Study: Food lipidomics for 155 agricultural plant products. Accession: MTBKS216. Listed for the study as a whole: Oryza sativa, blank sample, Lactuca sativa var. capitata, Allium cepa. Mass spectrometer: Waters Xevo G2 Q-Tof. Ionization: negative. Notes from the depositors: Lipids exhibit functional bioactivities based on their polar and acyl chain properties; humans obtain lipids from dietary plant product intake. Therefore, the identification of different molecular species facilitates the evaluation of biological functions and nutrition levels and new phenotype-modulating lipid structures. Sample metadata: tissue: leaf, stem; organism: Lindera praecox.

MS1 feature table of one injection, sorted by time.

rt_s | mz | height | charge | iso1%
820 | 221.839 | 3.1e2 | - | -
820 | 322.715 | 3.1e2 | - | -
820 | 221.844 | 3.0e2 | - | -
820 | 107.023 | 1.4e2 | - | -
820 | 146.967 | 1.3e2 | - | -
820 | 106.039 | 1.5e2 | - | -
821 | 199.804 | 1.8e2 | - | -
821 | 219.845 | 4.4e2 | - | -
821 | 210.952 | 3.0e2 | - | -
821 | 322.719 | 3.8e2 | - | -
821 | 320.714 | 3.6e2 | - | -
821 | 197.805 | 3.4e2 | - | -
822 | 144.881 | 3.2e2 | - | -
822 | 189.861 | 2.3e2 | - | -
822 | 195.812 | 2.1e2 | - | -
822 | 141.869 | 2.0e2 | - | -
822 | 100.931 | 1.9e2 | - | -
822 | 109.039 | 7.2e2 | - | -
822 | 132.869 | 4.1e2 | - | -
823 | 160.842 | 4.5e2 | - | -
823 | 168.891 | 4.6e2 | - | -
823 | 187.863 | 1.9e2 | - | -
823 | 206.971 | 1.8e2 | - | -
824 | 136.862 | 2.7e2 | - | -
824 | 256.952 | 1.5e2 | - | -
824 | 109.036 | 6.9e2 | - | -
824 | 162.841 | 1.5e2 | - | -
824 | 122.037 | 1.4e2 | - | -
825 | 137.009 | 1.6e2 | - | -
825 | 219.845 | 5.6e2 | - | -
825 | 132.866 | 3.8e2 | - | -
825 | 120.055 | 1.5e2 | - | -
825 | 195.909 | 1.3e2 | - | -
825 | 142.882 | 7.8e2 | - | -
825 | 278.741 | 3.5e2 | - | -
825 | 221.843 | 3.4e2 | - | -
825 | 195.807 | 2.6e2 | - | -
826 | 134.865 | 6.4e2 | - | -
826 | 318.715 | 1.7e2 | - | -
826 | 106.040 | 1.6e2 | - | -
826 | 182.920 | 2.4e2 | - | -
826 | 144.880 | 1.4e2 | - | -
826 | 322.710 | 2.7e2 | - | -
826 | 243.907 | 1.6e2 | - | -
827 | 199.806 | 2.2e2 | - | -
827 | 197.809 | 4.6e2 | - | -
827 | 210.951 | 4.0e2 | - | -
827 | 132.869 | 3.8e2 | - | -
827 | 168.886 | 2.8e2 | - | -
827 | 295.043 | 1.5e2 | - | -
828 | 160.841 | 2.5e2 | - | -
828 | 107.025 | 1.9e2 | - | -
828 | 252.995 | 1.8e2 | - | -
828 | 180.837 | 5.7e2 | - | -
828 | 136.861 | 1.8e2 | - | -
828 | 122.038 | 1.4e2 | - | -
829 | 324.714 | 2.6e2 | - | -
829 | 341.052 | 2.0e2 | - | -
829 | 206.973 | 3.1e2 | - | -
829 | 121.042 | 1.4e2 | - | -
829 | 214.881 | 2.1e2 | - | -
829 | 137.008 | 1.9e2 | - | -
829 | 243.900 | 1.4e2 | - | -
829 | 102.950 | 1.3e2 | - | -
830 | 109.041 | 7.5e2 | - | -
830 | 119.023 | 2.5e2 | - | -
830 | 144.881 | 1.5e2 | - | -
830 | 132.867 | 3.8e2 | - | -
830 | 195.811 | 2.6e2 | - | -
830 | 189.852 | 2.1e2 | - | -
830 | 143.861 | 1.3e2 | - | -
831 | 162.837 | 2.9e2 | - | -
831 | 182.921 | 2.8e2 | - | -
831 | 136.049 | 2.2e2 | - | -
831 | 214.876 | 2.1e2 | - | -
831 | 142.880 | 3.2e2 | - | -
832 | 219.848 | 3.8e2 | - | -
832 | 141.022 | 3.8e2 | - | -
832 | 144.881 | 1.9e2 | - | -
832 | 255.821 | 2.6e2 | - | -
833 | 320.716 | 2.4e2 | - | -
833 | 182.924 | 1.8e2 | - | -
834 | 180.840 | 8.1e2 | - | -
834 | 168.888 | 1.7e2 | - | -
834 | 221.842 | 4.5e2 | - | -
834 | 141.867 | 1.9e2 | - | -
834 | 100.932 | 1.8e2 | - | -
834 | 276.740 | 2.5e2 | - | -
834 | 206.967 | 1.7e2 | - | -
835 | 134.865 | 6.0e2 | - | -
835 | 134.862 | 4.6e2 | - | -
835 | 180.923 | 4.9e2 | - | -
835 | 148.049 | 4.2e2 | - | -
835 | 223.838 | 2.9e2 | - | -
835 | 206.972 | 1.8e2 | - | -
836 | 195.813 | 3.2e2 | - | -
836 | 144.885 | 2.3e2 | - | -
836 | 320.711 | 2.7e2 | - | -
836 | 107.024 | 2.1e2 | - | -
836 | 214.878 | 1.4e2 | - | -
